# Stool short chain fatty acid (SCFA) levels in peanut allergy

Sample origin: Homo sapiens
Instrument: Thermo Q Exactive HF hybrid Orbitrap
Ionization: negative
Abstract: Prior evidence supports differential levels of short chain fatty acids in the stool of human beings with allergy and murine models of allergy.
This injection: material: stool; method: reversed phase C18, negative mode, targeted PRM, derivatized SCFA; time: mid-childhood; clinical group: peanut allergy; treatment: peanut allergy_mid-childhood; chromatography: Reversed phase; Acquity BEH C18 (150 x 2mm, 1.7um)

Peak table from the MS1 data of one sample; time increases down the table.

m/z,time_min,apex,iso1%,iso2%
185.0025,10.32,6.9e3,-,-
207.0045,10.32,6.8e3,-,-
151.0391,10.32,6.8e3,-,-
344.0889,10.33,8.3e3,-,-
271.0375,10.33,8.0e3,-,-
193.9261,10.33,7.8e3,-,-
169.0074,10.33,8.7e3,-,-
497.0245,10.33,6.7e3,-,-
235.8614,10.33,1.9e4,-,-
415.0575,10.33,1.1e4,-,-
174.9973,10.33,1.0e4,-,-
356.8307,10.33,8.8e3,-,-
372.9942,10.33,8.7e3,-,-
174.9141,10.33,8.5e3,-,-
267.0261,10.34,1.2e4,-,-
219.9497,10.34,9.4e3,-,-
265.9951,10.34,6.3e3,-,-
193.9316,10.34,9.8e3,-,-
409.0305,10.34,9.5e3,-,-
317.8303,10.34,7.3e3,-,-
197.0025,10.35,1.6e4,-,-
459.0475,10.35,9.8e3,-,-
499.0038,10.35,7.3e3,-,-
163.9405,10.35,7.1e3,-,-
215.0510,10.35,2.7e4,-,-
245.0045,10.35,1.0e4,-,-
311.8335,10.35,8.7e3,-,-
434.9910,10.35,8.7e3,-,-
313.0319,10.35,8.2e3,-,-
187.0181,10.35,6.5e3,-,-
286.9761,10.36,1.8e4,-,-
409.0506,10.36,7.8e3,-,-
173.1175,10.36,2.2e4,-,-
234.9834,10.36,1.2e4,-,-
374.0142,10.36,9.9e3,-,-
451.0224,10.36,7.0e3,-,-
217.1442,10.37,2.0e4,-,-
219.8451,10.37,7.5e3,-,-
267.9089,10.37,7.1e3,-,-
306.9865,10.37,9.9e3,-,-
265.9508,10.37,9.2e3,-,-
329.0431,10.37,7.8e3,-,-
443.8655,10.37,7.5e3,-,-
199.1334,10.37,1.7e4,-,-
379.1563,10.37,1.4e4,-,-
365.0442,10.37,8.7e3,-,-
278.9908,10.37,7.8e3,-,-
315.0639,10.37,7.8e3,-,-
493.0131,10.37,7.6e3,-,-
216.9926,10.38,9.6e3,-,-
230.9877,10.38,8.5e3,-,-
279.0262,10.38,7.7e3,-,-
247.0201,10.38,7.0e3,-,-
174.9975,10.38,9.6e3,-,-
289.0077,10.38,9.2e3,-,-
452.9984,10.38,7.4e3,-,-
293.0029,10.39,1.1e4,-,-
407.0350,10.39,8.3e3,-,-
174.9140,10.39,7.8e3,-,-
163.9405,10.39,7.7e3,-,-
346.9976,10.39,7.6e3,-,-
187.0181,10.39,7.4e3,-,-
162.8925,10.39,7.3e3,-,-
317.8303,10.39,7.3e3,-,-
286.9923,10.39,9.1e3,-,-
459.0474,10.39,8.5e3,-,-
361.0136,10.39,7.9e3,-,-
193.9261,10.40,7.3e3,-,-
236.9790,10.40,7.1e3,-,-
189.9205,10.40,9.5e3,-,-
381.0354,10.40,7.5e3,-,-
159.9809,10.40,6.7e3,-,-
241.0720,10.40,1.3e4,-,-
356.9793,10.40,1.1e4,-,-
227.0108,10.40,1.0e4,-,-
258.9160,10.40,9.3e3,-,-
242.9891,10.41,7.9e3,-,-
166.9260,10.41,7.9e3,-,-
379.0039,10.41,1.1e4,-,-
253.8606,10.41,9.6e3,-,-
407.0147,10.41,7.5e3,-,-
291.0272,10.41,7.1e3,-,-
425.0056,10.41,6.9e3,-,-
368.8897,10.42,1.1e4,-,-
311.8335,10.42,1.0e4,-,-
396.9943,10.42,9.4e3,-,-
327.0277,10.42,7.7e3,-,-
292.0107,10.42,7.6e3,-,-
237.9245,10.42,1.1e4,-,-
228.9026,10.43,9.5e3,-,-
152.9960,10.43,8.8e3,-,-
352.9884,10.43,8.4e3,-,-
443.0525,10.43,8.0e3,-,-
314.8741,10.43,6.5e3,-,-
334.1207,10.43,2.2e4,-,-
447.0082,10.44,1.1e4,-,-
361.0135,10.44,8.4e3,-,-
219.9497,10.44,7.8e3,-,-
235.9922,10.44,1.3e4,-,-
322.9772,10.44,1.1e4,-,-
207.0046,10.44,9.9e3,-,-
235.8611,10.45,1.9e4,-,-
312.9728,10.45,1.0e4,-,-
379.0192,10.45,8.3e3,-,-
312.9902,10.45,7.5e3,-,-
215.1285,10.45,6.5e3,-,-
174.9141,10.45,7.9e3,-,-
299.0118,10.46,7.9e3,-,-
315.0638,10.46,9.9e3,-,-
265.8900,10.46,8.2e3,-,-
154.9952,10.46,7.4e3,-,-
375.8780,10.46,6.8e3,-,-
377.0443,10.46,9.1e3,-,-
162.8925,10.46,8.6e3,-,-
271.0375,10.46,7.0e3,-,-
361.0495,10.47,8.0e3,-,-
306.9866,10.47,7.3e3,-,-
211.0183,10.47,1.0e4,-,-
365.0442,10.47,9.5e3,-,-
291.0272,10.47,9.4e3,-,-
359.0337,10.47,7.8e3,-,-
212.9975,10.48,1.0e4,-,-
409.0504,10.48,9.4e3,-,-
289.0076,10.48,7.2e3,-,-
216.9926,10.48,8.4e3,-,-
229.9008,10.48,7.2e3,-,-
327.0081,10.49,1.3e4,-,-
342.9834,10.49,1.1e4,-,-
279.0263,10.49,8.8e3,-,-
169.0074,10.49,8.1e3,-,-
251.0147,10.49,8.0e3,-,-
434.9910,10.50,9.6e3,-,-
245.0043,10.50,9.5e3,-,-
164.0457,10.50,8.6e3,-,-
345.0381,10.50,8.5e3,-,-
166.9070,10.50,6.9e3,-,-
234.9117,10.50,6.4e3,-,-
262.8512,10.51,1.0e4,-,-
392.9993,10.51,9.0e3,-,-
196.9838,10.51,7.9e3,-,-
485.0249,10.51,7.2e3,-,-
402.9850,10.51,8.4e3,-,-
361.0494,10.51,8.1e3,-,-
463.0389,10.51,7.9e3,-,-
235.8615,10.51,1.8e4,-,-
174.9972,10.51,8.9e3,-,-
247.0199,10.51,8.8e3,-,-
443.0524,10.51,8.8e3,-,-
203.0132,10.51,8.0e3,-,-
174.9141,10.51,7.3e3,-,-
289.1059,10.52,1.3e4,-,-
248.9995,10.52,8.0e3,-,-
265.8900,10.52,7.1e3,-,-
271.0375,10.52,6.7e3,-,-
221.1181,10.52,1.2e4,-,-
264.9345,10.52,8.7e3,-,-
293.0029,10.52,8.3e3,-,-
193.9261,10.52,7.9e3,-,-
333.0382,10.53,1.3e4,-,-
199.0005,10.53,8.2e3,-,-
152.9960,10.53,7.4e3,-,-
185.0271,10.53,8.7e3,-,-
258.9159,10.53,8.1e3,-,-
469.0134,10.53,7.4e3,-,-
459.0475,10.54,9.9e3,-,-
317.8304,10.54,7.8e3,-,-
236.9988,10.54,9.7e3,-,-
344.0067,10.54,8.9e3,-,-
319.0203,10.54,8.0e3,-,-
426.9826,10.54,7.3e3,-,-
424.0111,10.55,1.1e4,-,-
251.0147,10.55,9.3e3,-,-
331.0384,10.55,8.8e3,-,-
282.9539,10.55,8.0e3,-,-
216.9926,10.55,8.9e3,-,-
333.9382,10.55,6.5e3,-,-
174.9977,10.56,1.2e4,-,-
189.9205,10.56,9.5e3,-,-
409.0303,10.56,9.2e3,-,-
163.9405,10.56,7.8e3,-,-
220.9840,10.56,2.0e4,-,-
235.8613,10.56,1.9e4,-,-
368.8898,10.56,1.0e4,-,-
366.9836,10.56,1.0e4,-,-
319.0224,10.56,8.5e3,-,-
449.0433,10.57,1.0e4,-,-
174.9141,10.57,7.8e3,-,-
317.8304,10.57,8.4e3,-,-
372.1758,10.58,1.8e4,-,-
329.0431,10.58,9.3e3,-,-
327.0277,10.58,8.0e3,-,-
270.9812,10.58,7.1e3,-,-
351.1239,10.58,2.5e4,-,-
178.9930,10.58,2.1e4,-,-
262.9952,10.58,1.4e4,-,-
305.1184,10.58,1.3e4,-,-
312.8365,10.58,9.4e3,-,-
379.0041,10.58,9.0e3,-,-
270.0886,10.58,1.1e4,-,-
185.0271,10.58,8.5e3,-,-
392.0049,10.58,7.9e3,-,-
242.8745,10.58,7.1e3,-,-
362.9698,10.59,1.1e4,-,-
186.9981,10.59,7.8e3,-,-
239.0143,10.59,7.3e3,-,-
248.9791,10.59,1.0e4,-,-
290.1974,10.60,2.3e4,-,-
258.9810,10.60,1.4e4,-,-
360.9932,10.60,1.0e4,-,-
247.0198,10.60,8.0e3,-,-
241.8918,10.60,7.1e3,-,-
174.9979,10.60,1.5e4,-,-
352.9882,10.60,9.1e3,-,-
379.0193,10.60,8.8e3,-,-
174.9140,10.60,7.9e3,-,-
381.0352,10.60,7.8e3,-,-
437.0067,10.60,7.5e3,-,-
297.0471,10.61,2.6e4,-,-
315.0579,10.61,2.5e4,-,-
195.0044,10.61,1.2e4,-,-
463.0390,10.61,8.4e3,-,-
293.0029,10.61,6.7e3,-,-
329.0227,10.61,1.0e4,-,-
245.0046,10.61,9.4e3,-,-
312.9923,10.61,9.1e3,-,-
367.0598,10.62,6.8e3,-,-
345.0382,10.62,8.6e3,-,-
409.0305,10.63,7.9e3,-,-
286.9921,10.63,7.2e3,-,-
284.1042,10.63,1.9e4,-,-
235.9919,10.63,1.6e4,-,-
234.9340,10.63,7.9e3,-,-
251.0146,10.63,6.8e3,-,-
417.0371,10.63,1.1e4,-,-
237.0152,10.63,1.1e4,-,-
457.0319,10.63,8.9e3,-,-
301.0275,10.63,8.3e3,-,-
212.9952,10.63,8.0e3,-,-
322.9772,10.64,9.8e3,-,-
235.8613,10.64,1.8e4,-,-
232.9348,10.64,8.8e3,-,-
421.0313,10.64,7.5e3,-,-
281.0055,10.65,1.2e4,-,-
393.0196,10.65,9.7e3,-,-
241.8919,10.65,8.9e3,-,-
323.0333,10.65,8.1e3,-,-
261.1889,10.66,2.4e4,-,-
299.0118,10.66,1.0e4,-,-
392.0049,10.66,8.3e3,-,-
242.8746,10.66,7.4e3,-,-
306.9819,10.66,8.6e3,-,-
317.8303,10.66,7.4e3,-,-
251.8636,10.67,1.0e4,-,-
365.0443,10.67,9.7e3,-,-
463.0391,10.67,9.0e3,-,-
368.9788,10.67,8.8e3,-,-
245.0045,10.67,8.1e3,-,-
330.8993,10.67,8.0e3,-,-
343.8672,10.67,1.1e4,-,-
212.9969,10.67,9.3e3,-,-
403.2339,10.68,1.7e4,-,-
322.9974,10.68,8.6e3,-,-
304.9143,10.68,7.9e3,-,-
319.0801,10.68,1.0e4,-,-
264.9345,10.68,8.6e3,-,-
367.0597,10.68,8.5e3,-,-
255.1511,10.68,1.2e4,-,-
289.0078,10.68,9.4e3,-,-
362.1725,10.68,9.1e3,-,-
409.0505,10.68,8.1e3,-,-
381.0353,10.68,8.1e3,-,-
379.0043,10.68,8.0e3,-,-
248.9961,10.68,7.9e3,-,-
152.9960,10.69,1.1e4,-,-
319.0183,10.69,9.9e3,-,-
219.9497,10.69,7.4e3,-,-
317.0027,10.69,1.2e4,-,-
208.1056,10.69,1.1e4,-,-
331.0384,10.69,1.0e4,-,-
228.9027,10.69,1.0e4,-,-
356.9794,10.69,9.5e3,-,-
360.9932,10.69,7.5e3,-,-
396.8912,10.70,9.9e3,-,-
372.9743,10.70,9.1e3,-,-
368.8898,10.70,8.6e3,-,-
281.0053,10.70,1.1e4,-,-
366.9835,10.70,1.0e4,-,-
443.0524,10.70,8.0e3,-,-
174.9140,10.70,7.6e3,-,-
299.0167,10.70,7.0e3,-,-
235.8615,10.71,1.8e4,-,-
199.8990,10.71,1.1e4,-,-
223.9018,10.71,9.4e3,-,-
449.0432,10.71,8.7e3,-,-
236.9790,10.71,8.7e3,-,-
409.0306,10.71,8.1e3,-,-
377.0444,10.71,8.1e3,-,-
327.9740,10.71,7.3e3,-,-
251.0148,10.71,6.9e3,-,-
254.9897,10.71,9.2e3,-,-
229.1443,10.72,1.7e4,-,-
162.9979,10.72,8.9e3,-,-
250.8873,10.73,9.3e3,-,-
485.0044,10.73,8.4e3,-,-
247.0198,10.73,8.0e3,-,-
214.9933,10.74,2.3e4,-,-
286.0966,10.74,1.0e4,-,-
315.1813,10.74,1.3e4,-,-
329.0431,10.74,9.6e3,-,-
451.0223,10.74,9.5e3,-,-
333.0382,10.74,8.9e3,-,-
248.9960,10.75,1.1e4,-,-
436.1012,10.75,1.1e4,-,-
287.1219,10.75,1.1e4,-,-
329.0227,10.75,9.5e3,-,-
235.8613,10.75,1.7e4,-,-
368.8898,10.75,1.0e4,-,-
174.9142,10.75,7.7e3,-,-
447.0473,10.75,6.7e3,-,-
299.0165,10.75,7.3e3,-,-
242.8745,10.76,8.7e3,-,-
298.0011,10.76,8.6e3,-,-
319.0223,10.76,8.4e3,-,-
445.1116,10.77,2.2e4,-,-
229.8741,10.77,1.1e4,-,-
327.0073,10.77,9.3e3,-,-
251.8636,10.77,8.3e3,-,-
482.2048,10.78,1.5e4,-,-
311.8335,10.78,8.9e3,-,-
330.8993,10.78,8.2e3,-,-
367.0598,10.78,7.6e3,-,-
459.0475,10.79,8.1e3,-,-
457.0123,10.79,7.2e3,-,-
333.0383,10.79,9.4e3,-,-
297.0368,10.79,9.1e3,-,-
198.9223,10.79,8.4e3,-,-
324.9889,10.79,1.1e4,-,-
260.0044,10.79,1.1e4,-,-
393.0557,10.79,9.0e3,-,-
193.9261,10.79,8.9e3,-,-
374.0140,10.79,8.0e3,-,-
483.3330,10.80,1.9e4,-,-
258.9159,10.80,9.1e3,-,-
437.0065,10.80,8.8e3,-,-
235.0199,10.80,8.4e3,-,-
317.8304,10.81,8.9e3,-,-
234.9834,10.81,8.7e3,-,-
345.0383,10.81,8.5e3,-,-
432.9922,10.81,8.4e3,-,-
361.0495,10.82,8.9e3,-,-
216.9926,10.82,8.5e3,-,-
256.8897,10.82,1.4e4,-,-
219.8451,10.82,8.9e3,-,-
235.0033,10.82,7.3e3,-,-
254.8921,10.83,1.8e4,-,-
272.0445,10.83,1.3e4,-,-
493.0130,10.83,1.0e4,-,-
463.0389,10.83,9.5e3,-,-
333.0384,10.83,9.3e3,-,-
298.0012,10.83,9.1e3,-,-
235.8618,10.83,1.7e4,-,-
403.2340,10.83,1.5e4,-,-
377.0018,10.83,9.3e3,-,-
461.0234,10.83,7.6e3,-,-
251.0147,10.83,6.8e3,-,-
377.0244,10.84,1.2e4,-,-
279.9547,10.84,1.1e4,-,-
232.9349,10.84,9.1e3,-,-
334.9935,10.84,1.3e4,-,-
187.1333,10.84,1.0e4,-,-
247.0198,10.84,9.4e3,-,-
251.8636,10.84,8.8e3,-,-
479.0150,10.84,8.4e3,-,-
223.9018,10.85,9.3e3,-,-
368.9790,10.85,9.2e3,-,-
212.9961,10.85,8.3e3,-,-
253.8606,10.85,7.9e3,-,-
230.9881,10.85,7.5e3,-,-
422.1837,10.85,2.0e4,-,-
324.1394,10.85,1.8e4,-,-
339.0284,10.85,1.0e4,-,-
162.8925,10.85,7.6e3,-,-
278.1338,10.85,1.6e4,-,-
299.0165,10.85,8.9e3,-,-
456.9936,10.85,8.6e3,-,-
178.9930,10.86,9.7e3,-,-
329.2335,10.86,1.1e4,-,-
282.9497,10.86,9.4e3,-,-
185.1176,10.86,9.3e3,-,-
290.9870,10.87,1.0e4,-,-
443.0524,10.87,8.0e3,-,-
265.9508,10.87,8.0e3,-,-
409.0508,10.87,8.0e3,-,-
312.8364,10.87,9.1e3,-,-
379.1563,10.87,7.5e3,-,-
155.8732,10.87,7.0e3,-,-
279.9548,10.88,8.4e3,-,-
245.0046,10.88,8.8e3,-,-
413.0413,10.88,9.4e3,-,-
374.0140,10.88,7.8e3,-,-
